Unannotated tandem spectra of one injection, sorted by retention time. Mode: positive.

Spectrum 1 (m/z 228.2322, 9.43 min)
124.125 39
143.050 39
147.041 49
159.044 68
163.942 62
173.068 39
175.039 176
187.042 99
188.048 46
200.049 43
213.051 70
214.071 41
214.838 46
228.234 999

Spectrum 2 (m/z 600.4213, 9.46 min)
133.100 585
144.089 707
157.103 889
159.121 743
167.106 865
171.117 804
199.147 719
203.144 658
221.149 646
233.153 682
247.168 597
383.260 707
583.420 999
584.413 561

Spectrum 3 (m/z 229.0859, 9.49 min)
83.087 36
116.951 28
155.087 27
163.937 35
171.040 25
175.043 122
186.937 25
186.955 49
193.073 25
201.059 27
204.963 38
213.062 30
214.061 39
229.086 999

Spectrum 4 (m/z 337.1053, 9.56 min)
81.066 85
101.984 61
140.982 61
164.998 80
218.874 53
239.059 58
241.072 53
243.044 64
253.040 69
289.149 50
289.964 72
308.869 50
315.062 88
337.103 999

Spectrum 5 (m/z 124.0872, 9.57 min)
123.088 108
124.031 18
124.059 108
124.086 999

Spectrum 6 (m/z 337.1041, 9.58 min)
81.073 65
131.001 128
169.015 93
178.995 65
185.053 78
189.012 65
191.005 134
213.018 81
243.056 68
269.061 81
299.861 84
321.163 84
333.156 128
337.103 999

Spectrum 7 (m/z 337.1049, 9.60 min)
151.005 82
153.021 73
167.019 88
171.035 76
199.023 82
199.043 79
201.011 106
203.174 88
209.067 79
225.046 106
292.934 82
313.852 106
319.221 91
337.106 999

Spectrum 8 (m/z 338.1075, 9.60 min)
140.957 198
153.021 169
167.001 228
169.013 309
183.030 220
184.006 213
185.043 191
191.014 184
199.005 235
199.025 176
204.996 235
256.075 272
336.229 235
338.106 999

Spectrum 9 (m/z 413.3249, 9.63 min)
83.025 113
90.976 77
155.116 90
181.026 103
193.966 93
210.927 117
279.053 87
302.851 100
342.832 83
343.737 90
348.833 137
375.108 83
384.055 107
413.322 999

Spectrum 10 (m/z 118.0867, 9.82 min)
76.932 52
118.086 999

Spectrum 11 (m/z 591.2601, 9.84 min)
175.133 23
445.236 27
459.260 41
474.241 23
485.233 21
486.248 28
487.254 117
488.251 66
499.040 23
531.237 84
532.242 54
533.248 20
589.231 44
591.259 999

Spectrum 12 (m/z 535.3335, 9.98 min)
132.986 39
168.085 73
181.090 125
182.094 119
183.098 75
194.939 44
196.112 167
237.158 34
250.156 37
252.175 999
253.144 34
253.178 199
447.287 57
488.741 38

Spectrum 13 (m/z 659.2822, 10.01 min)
187.150 97
209.137 128
324.140 146
391.166 106
409.898 115
416.187 168
457.111 102
470.128 128
502.052 97
583.263 124
639.299 310
640.310 124
656.390 141
659.287 999

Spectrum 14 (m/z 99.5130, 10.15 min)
88.006 454
88.505 289
97.009 999
97.501 305
99.513 380

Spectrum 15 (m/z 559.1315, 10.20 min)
223.068 59
224.062 36
225.060 57
226.059 59
227.041 36
285.025 26
286.004 28
299.072 45
371.104 47
372.101 44
373.099 194
375.082 29
498.684 34
559.132 999

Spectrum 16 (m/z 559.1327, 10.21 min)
223.064 82
224.065 36
225.048 46
225.060 50
227.036 31
287.005 36
299.064 46
301.065 52
357.066 77
371.101 28
372.102 63
373.098 184
374.100 47
559.132 999

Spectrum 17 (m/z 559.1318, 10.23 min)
223.063 68
225.057 82
227.040 29
286.014 42
299.061 48
299.083 50
300.063 28
356.067 26
357.069 116
371.101 57
372.100 99
373.101 199
374.102 52
559.133 999

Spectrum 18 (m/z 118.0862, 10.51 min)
104.016 83
118.087 999

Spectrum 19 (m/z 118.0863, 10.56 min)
94.941 69
118.087 999

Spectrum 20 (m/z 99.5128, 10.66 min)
84.741 106
92.950 51
97.010 999
97.508 127
99.513 550

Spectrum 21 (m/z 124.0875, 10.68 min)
115.968 51
124.088 999

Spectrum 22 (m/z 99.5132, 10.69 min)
78.999 316
88.001 107
92.949 145
97.009 999

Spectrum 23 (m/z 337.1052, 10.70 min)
153.127 533
174.883 366
254.898 699
257.916 999
275.955 633
294.089 932
302.290 799
308.918 832
310.936 599
320.300 666
326.918 999
335.205 799
335.323 400

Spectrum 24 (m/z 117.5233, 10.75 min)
76.934 470
107.018 999

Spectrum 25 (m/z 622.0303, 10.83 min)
191.908 70
192.962 93
212.200 76
265.950 67
267.946 115
323.189 79
343.878 65
426.013 65
428.728 76
445.272 76
526.681 65
540.012 126
576.007 67
622.031 999

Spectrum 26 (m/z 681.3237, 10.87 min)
175.138 110
213.127 154
354.121 154
446.210 143
448.220 132
495.038 121
502.228 165
547.238 121
552.517 129
575.266 661
576.271 320
632.815 114
635.287 999
636.297 489

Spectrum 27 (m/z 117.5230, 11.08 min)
76.936 689
94.942 999

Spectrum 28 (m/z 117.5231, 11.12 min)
77.931 999

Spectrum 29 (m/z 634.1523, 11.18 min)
169.956 85
223.062 159
223.116 104
224.057 91
225.051 78
237.131 85
250.858 88
288.008 81
300.066 111
367.000 91
567.634 94
631.159 88
632.188 111
634.152 999

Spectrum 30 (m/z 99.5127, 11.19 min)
88.005 607
97.010 999
98.012 277

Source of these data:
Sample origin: Citrus sinensis
Acquired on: maXis 4G
Preparation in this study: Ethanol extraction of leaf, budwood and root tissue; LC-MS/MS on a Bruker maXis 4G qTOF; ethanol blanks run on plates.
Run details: extract: ethanol; setting: orchard grove; disease rating: 4.5; health: Sick; strain: Valencia scion; genotype: rootstock Swingle; material: Budwood
Study: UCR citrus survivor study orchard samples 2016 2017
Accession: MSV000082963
